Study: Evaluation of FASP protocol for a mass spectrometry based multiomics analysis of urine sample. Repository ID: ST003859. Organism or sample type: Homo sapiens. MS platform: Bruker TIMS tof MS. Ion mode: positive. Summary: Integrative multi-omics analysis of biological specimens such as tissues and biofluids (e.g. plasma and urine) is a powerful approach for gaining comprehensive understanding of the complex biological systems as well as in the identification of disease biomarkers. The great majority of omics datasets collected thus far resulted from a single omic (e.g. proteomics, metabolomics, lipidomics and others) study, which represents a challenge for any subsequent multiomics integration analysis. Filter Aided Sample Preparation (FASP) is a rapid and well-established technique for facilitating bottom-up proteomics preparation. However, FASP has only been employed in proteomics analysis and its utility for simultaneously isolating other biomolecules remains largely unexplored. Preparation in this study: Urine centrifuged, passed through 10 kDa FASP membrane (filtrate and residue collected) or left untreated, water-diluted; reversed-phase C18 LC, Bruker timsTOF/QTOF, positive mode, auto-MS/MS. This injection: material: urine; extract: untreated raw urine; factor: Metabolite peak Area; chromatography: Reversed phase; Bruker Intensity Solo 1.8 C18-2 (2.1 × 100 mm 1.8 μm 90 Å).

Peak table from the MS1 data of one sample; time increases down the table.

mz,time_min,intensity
815.682,16.10,4.1e3
788.659,16.16,3.8e3
184.070,16.20,2.7e3
398.334,16.23,5.3e3
384.318,16.23,1.9e3
799.656,16.25,2.1e3
814.675,16.29,7.4e3
757.610,16.30,3.1e3
811.655,16.36,4.9e3
801.671,16.38,2.3e3
507.321,16.39,2.6e3
732.542,16.52,3.9e3
467.031,16.70,2.8e3
735.561,16.70,2.4e3
810.641,16.77,1.9e3
813.605,16.80,2.1e3
788.600,16.82,7.8e3
425.208,16.82,4.4e3
763.583,16.87,2.1e3
770.593,16.94,1.8e3
762.579,16.95,9.7e3
359.120,16.97,3.7e3
309.199,17.00,2.4e3
734.558,17.05,5.5e3
812.600,17.05,5.0e3
789.605,17.05,3.3e3
517.363,17.09,2.8e3
494.558,17.13,2.4e3
485.105,17.14,4.3e3
473.338,17.15,5.4e3
429.312,17.21,8.7e3
804.539,17.26,2.5e3
297.235,17.30,4.3e3
850.540,17.32,5.4e3
807.622,17.33,1.7e3
754.524,17.34,3.3e3
851.544,17.35,2.5e3
833.637,17.38,1.9e3
797.516,17.39,2.3e3
808.095,17.40,2.5e3
